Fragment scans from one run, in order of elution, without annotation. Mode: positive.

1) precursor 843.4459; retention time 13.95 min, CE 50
mz,intensity
419.1844,100

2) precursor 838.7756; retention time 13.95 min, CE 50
mz,intensity
88.2839,99
89.6935,90
94.3924,100
167.4818,83
611.3406,89

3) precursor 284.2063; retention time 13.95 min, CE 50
mz,intensity
63.2982,62
68.2301,63
81.7587,58
100.4109,57
103.0311,53
106.5943,54
133.0859,57
176.3358,52
228.4190,100

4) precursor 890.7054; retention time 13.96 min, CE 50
mz,intensity
445.2092,36
471.2629,36
553.3116,59
637.3245,31
654.3563,100
656.3699,33
767.4429,98
772.9243,42
820.4798,36
866.5031,61

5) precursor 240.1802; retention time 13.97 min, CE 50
mz,intensity
77.7296,67
82.1453,59
113.0488,55
228.4291,100

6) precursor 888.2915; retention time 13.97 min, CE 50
mz,intensity
152.9352,52
228.4263,100
312.0107,61
568.9940,68

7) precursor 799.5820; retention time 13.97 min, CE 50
mz,intensity
1075.8354,84
1352.4554,100

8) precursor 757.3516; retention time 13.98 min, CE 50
mz,intensity
499.4471,100

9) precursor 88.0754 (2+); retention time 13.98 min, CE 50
mz,intensity
43.0178,23
46.9609,10
48.2446,8
52.7237,9
70.0651,53
71.0491,11
72.1164,10
88.0756,100
145.8970,9
164.7724,9

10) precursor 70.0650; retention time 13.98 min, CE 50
mz,intensity
45.5447,11
70.0651,100

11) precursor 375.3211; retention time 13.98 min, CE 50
mz,intensity
52.8928,98
53.3907,93
96.2980,100

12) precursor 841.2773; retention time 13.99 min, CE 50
mz,intensity
400.1660,33
467.1894,34
477.2505,35
538.2269,32
553.3120,56
654.3604,100
749.4427,38
767.4422,77
768.4570,35
772.9247,34

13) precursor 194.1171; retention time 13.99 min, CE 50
mz,intensity
58.0651,36
65.0780,8
107.0493,17
135.0440,100
194.1165,44

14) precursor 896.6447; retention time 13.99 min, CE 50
mz,intensity
406.0395,91
546.8517,86
691.6473,100

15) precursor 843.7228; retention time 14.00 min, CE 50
mz,intensity
478.2661,100

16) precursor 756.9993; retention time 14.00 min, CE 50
mz,intensity
471.8320,100
525.6292,79
546.2723,76
574.1862,74
639.2369,89
654.3569,89
679.3156,83
684.9111,74
692.8437,80
729.5472,85

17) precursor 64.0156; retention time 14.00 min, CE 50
mz,intensity
58.0103,100

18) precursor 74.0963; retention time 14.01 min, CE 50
mz,intensity
46.0651,10
74.0964,100

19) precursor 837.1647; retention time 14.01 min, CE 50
mz,intensity
110.0716,100
121.6715,58
141.9629,60
444.4792,72

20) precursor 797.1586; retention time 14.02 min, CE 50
mz,intensity
456.1989,34
654.3610,95
738.3615,37
767.4467,46
797.1658,100

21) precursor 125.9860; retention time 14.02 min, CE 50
mz,intensity
58.9918,57
84.9600,100
91.9668,54
108.0450,60

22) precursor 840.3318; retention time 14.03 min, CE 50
mz,intensity
110.0712,100
120.0813,29
129.1027,29
205.0856,11
286.0705,10
362.9652,9
621.2372,10
818.6916,10

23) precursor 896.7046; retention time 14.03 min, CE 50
mz,intensity
482.1059,100

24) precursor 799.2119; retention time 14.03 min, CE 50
mz,intensity
492.4698,100
600.1057,76
654.3751,97

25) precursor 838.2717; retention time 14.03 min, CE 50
mz,intensity
120.2773,64
127.0415,61
228.4267,100

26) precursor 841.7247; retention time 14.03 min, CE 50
mz,intensity
435.2061,38
467.1851,43
612.3484,46
654.3538,100
704.3944,46
767.4437,89
768.4324,52
820.4866,52

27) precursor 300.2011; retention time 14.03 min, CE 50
mz,intensity
51.5649,76
54.4264,100
57.2035,92
60.1239,83
84.9813,84
194.2625,84
202.9827,86

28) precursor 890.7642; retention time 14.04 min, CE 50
mz,intensity
553.3116,60
654.3583,90
655.3600,33
656.3777,28
749.4416,48
767.4428,100
768.4575,52
772.9225,32
806.4122,29
866.4867,46

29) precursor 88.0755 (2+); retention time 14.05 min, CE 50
mz,intensity
43.0178,28
43.4182,7
70.0652,62
85.9948,8
88.0757,100
135.6561,9

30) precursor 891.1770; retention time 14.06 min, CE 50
mz,intensity
467.1873,50
524.2394,65
654.3608,100
750.4130,66
767.4437,95
791.4251,47
820.4695,44
829.9633,47
836.4670,47
866.4980,92

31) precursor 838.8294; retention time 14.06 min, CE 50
mz,intensity
110.0716,100
120.0807,74
130.8141,87
145.1992,68
155.1174,86
181.6087,66
193.6996,76
202.6761,83

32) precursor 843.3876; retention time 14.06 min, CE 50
mz,intensity
405.8756,61
540.2128,57
602.3049,56
629.6151,52
653.3705,62
686.2385,53
696.9902,52
713.4418,52
822.5608,52
837.7261,100

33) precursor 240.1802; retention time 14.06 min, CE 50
mz,intensity
51.4039,80
51.9256,97
60.4003,85
113.3611,81
126.1044,84
133.3048,87
141.8271,100
142.4801,81

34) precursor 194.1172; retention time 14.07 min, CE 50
mz,intensity
58.0652,32
107.0495,12
135.0440,100
156.1929,9
194.1177,68

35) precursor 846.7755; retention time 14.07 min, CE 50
mz,intensity
478.8664,80
595.8400,84
841.4885,100

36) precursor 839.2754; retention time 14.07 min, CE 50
mz,intensity
94.0627,61
110.0714,100
120.0805,56
157.1689,49
348.2980,62

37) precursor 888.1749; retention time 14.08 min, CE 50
mz,intensity
94.0958,86
110.0711,100
135.8569,84
866.3920,95

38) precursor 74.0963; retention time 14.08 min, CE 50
mz,intensity
46.0651,11
74.0964,100

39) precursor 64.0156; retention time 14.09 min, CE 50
mz,intensity
45.5639,100
47.7465,91
48.3058,88

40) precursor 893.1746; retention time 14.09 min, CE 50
mz,intensity
892.7153,90
4184.3267,100

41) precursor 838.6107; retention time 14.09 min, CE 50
mz,intensity
101.8843,85
168.0296,83
300.7160,85
473.0839,97
717.8568,100

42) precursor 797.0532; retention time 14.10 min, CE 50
mz,intensity
453.2142,100
654.3577,94
655.3696,81
755.4164,77
767.4463,100

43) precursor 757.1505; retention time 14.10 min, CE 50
mz,intensity
754.9077,100

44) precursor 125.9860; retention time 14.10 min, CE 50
mz,intensity
48.3497,76
48.4473,87
51.7183,85
80.1559,92
84.9594,100

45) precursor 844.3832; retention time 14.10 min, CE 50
mz,intensity
404.5898,100

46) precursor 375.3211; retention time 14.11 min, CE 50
mz,intensity
57.6618,63
60.3504,71
129.8400,72
228.4292,100

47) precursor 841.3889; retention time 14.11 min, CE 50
mz,intensity
553.3081,42
607.3432,31
654.3604,95
655.3547,41
693.3886,34
767.4450,100
768.4333,36
772.4145,32
773.4320,33
841.3908,30

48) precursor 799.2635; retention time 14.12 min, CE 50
mz,intensity
415.0844,92
430.2446,88
560.2709,82
586.3361,77
616.1915,90
627.3436,81
648.8555,88
712.3260,100
747.3529,77
761.4271,90

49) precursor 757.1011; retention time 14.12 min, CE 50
mz,intensity
518.5586,100

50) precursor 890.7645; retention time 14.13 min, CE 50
mz,intensity
467.1891,35
553.3103,48
612.3851,36
654.3632,79
767.4491,100
768.4425,39
772.4271,37
866.4861,47
867.5082,34
868.9613,35

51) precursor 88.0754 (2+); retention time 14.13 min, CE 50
mz,intensity
41.2932,9
43.0179,24
56.2315,9
61.4195,11
70.0649,63
85.3586,9
88.0757,100

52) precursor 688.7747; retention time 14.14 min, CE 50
mz,intensity
84.0810,92
86.0963,40
92.9797,38
110.0717,100
113.9312,40
129.1022,42
133.1425,36

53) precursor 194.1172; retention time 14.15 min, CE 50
mz,intensity
58.0652,36
107.0493,23
120.9498,11
135.0439,100
194.1169,86

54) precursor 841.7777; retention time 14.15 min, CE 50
mz,intensity
445.2043,49
467.1874,62
554.3052,49
654.3581,100
655.3579,64
767.4471,83
772.4290,63
838.0568,74

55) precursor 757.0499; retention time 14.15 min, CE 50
mz,intensity
671.3883,100

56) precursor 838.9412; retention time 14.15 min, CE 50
mz,intensity
120.0806,100
211.0467,70
247.9639,98
350.3252,73

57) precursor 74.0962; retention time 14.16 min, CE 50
mz,intensity
46.0650,11
74.0964,100

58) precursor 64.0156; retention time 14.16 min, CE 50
mz,intensity
42.9870,96
51.5129,93
55.1654,100
57.7888,100

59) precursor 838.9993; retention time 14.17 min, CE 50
mz,intensity
110.0715,100
163.9767,62
226.7502,79
358.6548,74

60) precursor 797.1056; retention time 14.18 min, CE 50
mz,intensity
454.0498,35
498.9176,33
527.8033,33
553.3080,70
607.3423,36
654.3628,100
693.3916,33
728.4109,49
767.4423,78
772.4304,46

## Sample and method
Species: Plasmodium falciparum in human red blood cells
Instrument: Thermo Orbitrap Exploris 240
Treatment: vehicle (DMSO)
Material: red blood cells
Strain: PfD7-GFP
Time: 12 h
Health: infected
Run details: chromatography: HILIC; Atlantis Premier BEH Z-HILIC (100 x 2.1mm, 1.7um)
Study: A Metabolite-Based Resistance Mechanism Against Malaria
